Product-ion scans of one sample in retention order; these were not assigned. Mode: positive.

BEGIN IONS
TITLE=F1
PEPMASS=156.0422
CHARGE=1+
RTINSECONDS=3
55.9352 4
72.9378 65
73.9381 5
74.0971 18
74.9382 4
90.9481 25
108.9585 6
113.9639 85
114.9658 6
115.9642 13
130.0628 11
131.9743 53
132.9760 6
133.9745 6
156.0420 100
END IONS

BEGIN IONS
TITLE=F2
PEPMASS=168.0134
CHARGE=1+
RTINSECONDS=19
84.9602 66
87.9027 5
102.9706 9
116.9664 21
120.9809 8
126.9722 9
129.8648 5
130.9818 45
131.9297 5
139.9818 6
140.9510 7
144.9974 100
END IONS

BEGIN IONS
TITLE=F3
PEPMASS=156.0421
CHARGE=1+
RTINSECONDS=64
55.9352 2
72.9378 40
73.9378 2
74.0971 19
74.9382 3
90.9481 17
108.9585 4
113.9638 54
114.9654 4
115.9641 8
128.9506 3
130.0629 14
131.9742 42
132.9766 4
133.9745 6
156.0420 100
END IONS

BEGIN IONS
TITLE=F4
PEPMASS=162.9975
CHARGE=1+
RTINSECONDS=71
53.0802 5
64.0874 6
71.0606 6
77.0727 6
80.9456 15
84.9602 42
95.9417 6
102.9705 12
113.9636 9
116.9664 38
116.9973 6
120.9812 9
139.9820 100
140.0296 9
140.9824 8
END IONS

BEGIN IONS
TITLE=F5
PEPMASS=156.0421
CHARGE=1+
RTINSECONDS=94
55.9351 2
72.9378 42
73.9382 2
74.0971 23
74.9384 4
90.9481 22
91.9489 2
108.9586 4
113.9639 55
114.9660 6
115.9642 12
123.8797 2
130.0629 13
131.9743 38
132.9763 4
133.9744 6
146.9615 2
156.0420 100
END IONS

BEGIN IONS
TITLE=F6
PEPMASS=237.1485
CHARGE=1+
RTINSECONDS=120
64.0630 5
125.1078 7
141.9484 6
172.1062 6
213.9231 24
237.1482 100
END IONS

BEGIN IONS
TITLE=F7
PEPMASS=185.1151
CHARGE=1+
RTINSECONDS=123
56.9656 4
61.0114 5
62.9904 4
65.0171 3
75.0268 3
79.0216 15
83.9491 4
84.9603 70
93.0372 12
95.0163 9
102.9706 15
107.0520 4
120.9810 9
143.9965 8
145.1044 5
162.0074 22
163.1148 25
185.1149 100
END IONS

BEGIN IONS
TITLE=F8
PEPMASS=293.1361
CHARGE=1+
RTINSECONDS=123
82.0768 5
267.1292 7
269.0315 8
275.1240 11
293.1361 100
END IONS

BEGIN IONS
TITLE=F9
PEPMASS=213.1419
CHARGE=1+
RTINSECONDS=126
88.0764 4
129.0480 18
131.0273 3
131.9297 12
145.0430 29
149.9405 29
167.9507 4
171.0609 3
179.0998 4
195.1307 21
197.1106 13
203.8411 4
210.2490 4
213.1418 100
END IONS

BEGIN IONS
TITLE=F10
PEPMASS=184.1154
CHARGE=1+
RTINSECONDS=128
61.0112 11
75.0266 6
77.0061 13
79.0216 37
81.0009 6
81.0705 46
84.9603 34
93.0371 37
95.0164 100
96.9955 7
102.9708 5
113.0266 6
118.0319 6
137.9709 6
161.0993 74
162.0073 14
179.1100 6
184.1149 9
END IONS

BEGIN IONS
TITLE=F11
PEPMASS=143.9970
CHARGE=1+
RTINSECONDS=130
56.9656 4
62.9298 7
78.9977 3
79.0179 12
84.9602 48
88.0239 9
95.0167 4
97.0081 10
100.1128 3
102.9706 10
103.9557 4
120.0238 13
120.9651 5
120.9809 6
121.9664 51
122.0195 100
END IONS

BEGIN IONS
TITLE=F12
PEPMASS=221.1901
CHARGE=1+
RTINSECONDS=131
90.9771 8
139.0738 7
175.0279 10
210.9168 7
221.1900 100
END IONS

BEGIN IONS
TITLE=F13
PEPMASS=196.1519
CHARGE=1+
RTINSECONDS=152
57.0707 9
72.9378 28
90.9483 7
91.0581 7
113.9640 100
131.9744 74
139.1119 25
140.1151 6
154.9901 8
173.0005 6
173.1356 3
END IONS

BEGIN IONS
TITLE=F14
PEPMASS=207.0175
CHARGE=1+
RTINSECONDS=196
115.9644 100
116.9720 5
133.9747 44
156.9905 7
165.9915 5
184.0016 12
END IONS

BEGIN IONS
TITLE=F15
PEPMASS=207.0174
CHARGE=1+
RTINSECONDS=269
115.9643 100
116.9718 4
133.9748 53
156.9906 8
165.9910 7
184.0011 12
END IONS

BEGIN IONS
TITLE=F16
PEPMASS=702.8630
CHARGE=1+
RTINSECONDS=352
71.8928 4
90.9771 50
107.0415 3
122.9853 4
158.9642 66
226.9516 100
264.0094 5
362.9265 16
630.8442 5
END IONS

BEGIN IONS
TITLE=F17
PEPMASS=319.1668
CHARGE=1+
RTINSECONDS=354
50.0486 4
51.0501 5
64.9781 13
75.8745 4
90.9771 14
122.8333 5
210.8739 6
240.8886 5
256.2639 7
319.1663 100
END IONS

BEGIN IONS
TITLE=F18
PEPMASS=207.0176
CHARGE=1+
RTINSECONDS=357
115.9643 100
116.9725 5
133.9747 48
156.9907 9
165.1132 4
165.9910 8
184.0015 17
END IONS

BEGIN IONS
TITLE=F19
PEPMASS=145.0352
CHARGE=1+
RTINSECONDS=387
84.9602 13
97.0080 8
121.9663 15
122.0194 100
145.0352 6
END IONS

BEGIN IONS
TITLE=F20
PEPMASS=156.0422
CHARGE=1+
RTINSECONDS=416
72.9378 76
73.9382 4
74.0971 13
74.9381 4
90.9482 25
108.9585 8
113.9639 100
114.9656 8
115.9643 18
130.0629 10
131.9743 68
132.9769 7
133.9748 9
149.9845 3
156.0421 86
END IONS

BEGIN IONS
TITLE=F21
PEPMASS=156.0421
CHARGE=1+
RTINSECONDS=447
72.9378 52
73.9382 6
74.0970 17
90.9481 24
108.9584 8
113.9639 94
114.9659 7
115.9642 12
130.0628 13
131.9742 61
132.9591 3
132.9774 9
133.9749 7
156.0420 100
END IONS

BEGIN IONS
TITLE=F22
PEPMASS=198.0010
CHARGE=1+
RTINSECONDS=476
50.9438 5
114.8906 6
174.9850 100
198.0011 41
END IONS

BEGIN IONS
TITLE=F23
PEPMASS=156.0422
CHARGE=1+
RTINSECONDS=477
72.9378 51
73.9383 6
74.0970 15
74.9381 5
90.9482 20
108.9585 6
113.9639 83
114.9663 7
115.9642 17
130.0631 10
131.9743 55
132.9763 4
133.9744 7
156.0421 100
END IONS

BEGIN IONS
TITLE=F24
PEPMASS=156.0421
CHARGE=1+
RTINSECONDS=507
55.9351 3
56.9655 3
72.9378 68
73.9382 6
74.0971 17
74.9380 3
90.9482 29
108.9585 8
113.9640 93
114.9652 9
115.9642 19
130.0630 13
131.9743 67
132.9751 8
133.9746 10
156.0420 100
END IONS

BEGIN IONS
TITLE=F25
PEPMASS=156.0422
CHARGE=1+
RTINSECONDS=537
56.9655 4
72.9378 55
73.9382 3
74.0971 14
74.9381 6
90.9481 21
108.9583 6
113.9639 85
114.9663 6
115.9641 17
130.0628 12
131.9743 48
132.9589 3
132.9764 5
133.9747 9
156.0420 100
END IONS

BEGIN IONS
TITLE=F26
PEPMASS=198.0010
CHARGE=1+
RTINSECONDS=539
53.2969 4
55.0612 4
57.3818 5
68.6618 4
69.5466 5
90.6646 5
174.9848 100
198.0008 50
END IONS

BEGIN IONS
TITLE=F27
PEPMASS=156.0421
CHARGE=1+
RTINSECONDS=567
55.9351 2
72.9377 42
73.9381 4
74.0970 16
74.9382 5
90.9481 14
108.9584 5
113.9638 54
114.9657 4
115.9639 11
130.0629 13
131.9743 31
132.9765 4
133.9744 5
137.9400 2
149.9845 2
156.0420 100
END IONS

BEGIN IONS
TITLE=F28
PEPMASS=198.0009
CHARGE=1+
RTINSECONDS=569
60.6151 5
69.2228 6
79.7795 6
136.3551 9
154.6986 8
174.9849 100
190.7537 8
198.0007 36
END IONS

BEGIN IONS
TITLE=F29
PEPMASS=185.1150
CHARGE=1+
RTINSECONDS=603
56.9657 5
63.9648 5
75.0267 5
76.1027 4
79.0216 14
84.9603 91
93.0372 6
95.0163 10
102.9705 14
120.9650 5
120.9811 8
134.0125 5
140.9576 4
143.9971 9
162.0078 21
163.1155 26
180.0177 6
185.1150 100
END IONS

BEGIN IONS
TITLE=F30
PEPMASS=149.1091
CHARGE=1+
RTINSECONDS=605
67.9356 8
79.0314 4
83.0430 3
89.9402 5
90.9040 6
93.0702 5
99.0037 4
107.9510 6
111.0032 4
112.9738 4
121.0283 9
122.0196 9
125.9615 6
126.9725 7
131.9294 4
140.9515 7
144.9825 5
149.1089 100
END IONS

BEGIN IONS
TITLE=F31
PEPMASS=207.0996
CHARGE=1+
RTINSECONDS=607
84.9603 100
102.9704 22
115.9641 11
120.9810 15
125.9861 12
133.9750 9
143.9970 53
162.0082 9
165.1132 11
193.0736 8
207.0992 29
END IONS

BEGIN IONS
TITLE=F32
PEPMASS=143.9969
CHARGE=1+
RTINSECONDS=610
56.9655 4
60.9585 4
62.9298 6
79.0182 27
84.9603 47
88.0237 29
93.0370 3
97.0082 10
97.0289 3
102.9707 14
120.0240 12
120.9649 4
120.9810 7
121.9663 32
122.0194 100
134.0133 4
END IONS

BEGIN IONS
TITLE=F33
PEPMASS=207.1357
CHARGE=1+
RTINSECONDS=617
75.8819 3
84.9604 31
95.0857 4
102.9706 8
115.9646 23
120.9806 6
125.9861 6
133.9749 14
143.9971 23
149.0604 7
162.0076 5
165.1137 4
171.9894 4
184.0002 5
207.1360 100
END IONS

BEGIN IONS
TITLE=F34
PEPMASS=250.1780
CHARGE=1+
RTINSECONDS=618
52.0832 5
113.9265 6
150.9272 6
203.9374 7
226.9537 11
250.1774 100
END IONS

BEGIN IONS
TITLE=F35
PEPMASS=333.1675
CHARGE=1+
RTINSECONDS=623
70.0637 3
97.0153 3
167.9934 4
191.8168 3
333.1677 100
END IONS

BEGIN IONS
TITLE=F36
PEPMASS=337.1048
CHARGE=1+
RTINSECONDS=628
124.9070 5
337.1042 100
END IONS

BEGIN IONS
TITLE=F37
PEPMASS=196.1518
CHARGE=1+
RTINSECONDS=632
72.9378 26
81.0706 5
90.9482 6
91.0578 22
105.0737 4
107.0528 4
113.9639 100
131.9743 64
149.9847 3
154.9905 8
173.0014 4
173.1357 10
END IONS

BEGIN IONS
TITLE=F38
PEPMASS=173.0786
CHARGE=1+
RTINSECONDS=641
68.9393 6
90.9040 9
100.1128 10
136.0681 7
149.9404 20
162.8045 8
173.0787 100
END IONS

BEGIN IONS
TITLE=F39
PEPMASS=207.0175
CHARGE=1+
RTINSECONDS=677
115.9642 100
116.9721 6
133.9747 51
156.9906 11
165.9908 9
184.0016 18
END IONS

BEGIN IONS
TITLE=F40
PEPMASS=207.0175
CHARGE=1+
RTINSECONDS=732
106.9482 3
115.9642 100
116.9723 8
133.9747 45
156.9905 6
165.9904 9
184.0016 17
END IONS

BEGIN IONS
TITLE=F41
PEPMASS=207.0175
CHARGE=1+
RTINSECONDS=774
115.9643 100
116.9721 8
133.9747 45
156.9906 7
165.9910 7
184.0012 12
END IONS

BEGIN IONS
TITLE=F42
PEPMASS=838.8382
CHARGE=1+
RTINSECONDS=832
90.9772 40
158.9635 39
226.9512 100
362.9258 12
430.9137 11
454.1011 9
485.3613 8
492.7591 9
580.9190 10
784.3878 8
END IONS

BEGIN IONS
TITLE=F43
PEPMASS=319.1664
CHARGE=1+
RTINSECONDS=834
64.9780 9
90.9773 13
146.8642 4
150.0286 5
319.1659 100
END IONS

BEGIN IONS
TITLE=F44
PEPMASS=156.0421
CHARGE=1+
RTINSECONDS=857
72.9377 67
73.9382 5
74.9382 4
90.9481 29
108.9585 7
113.9639 100
114.9662 9
115.9641 11
131.9742 58
132.9765 7
133.9746 5
156.0419 4
END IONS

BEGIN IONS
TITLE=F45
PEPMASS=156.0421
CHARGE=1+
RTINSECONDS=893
72.9378 73
73.9381 5
74.0971 14
74.9380 6
90.9482 27
108.9586 7
113.9639 100
114.9667 9
115.9642 15
130.0631 6
131.9743 64
132.9765 7
133.9745 10
156.0420 79
END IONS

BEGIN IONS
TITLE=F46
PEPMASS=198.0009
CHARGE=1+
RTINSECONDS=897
59.9227 6
174.9849 100
192.2439 6
198.0006 35
END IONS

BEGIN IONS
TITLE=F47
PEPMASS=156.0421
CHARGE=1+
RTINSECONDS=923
72.9378 67
73.9382 5
74.0970 16
74.9382 7
90.9481 34
108.9585 12
113.9639 100
114.9654 9
115.9642 21
130.0630 9
131.9742 69
132.9585 4
132.9764 7
133.9746 11
156.0420 97
END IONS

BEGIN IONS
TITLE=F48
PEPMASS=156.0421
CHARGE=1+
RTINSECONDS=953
56.9655 2
72.9378 59
73.9383 4
74.0971 13
74.9381 4
90.9481 23
96.9690 3
108.9585 6
113.9639 76
114.9665 3
115.9643 17
130.0631 11
131.9743 51
132.9753 4
133.9747 6
156.0421 100
END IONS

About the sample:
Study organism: Rattus norvegicus
Instrument: Q Exactive
This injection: method: wash method
Dataset: ONR Primary - Stool and Plasma
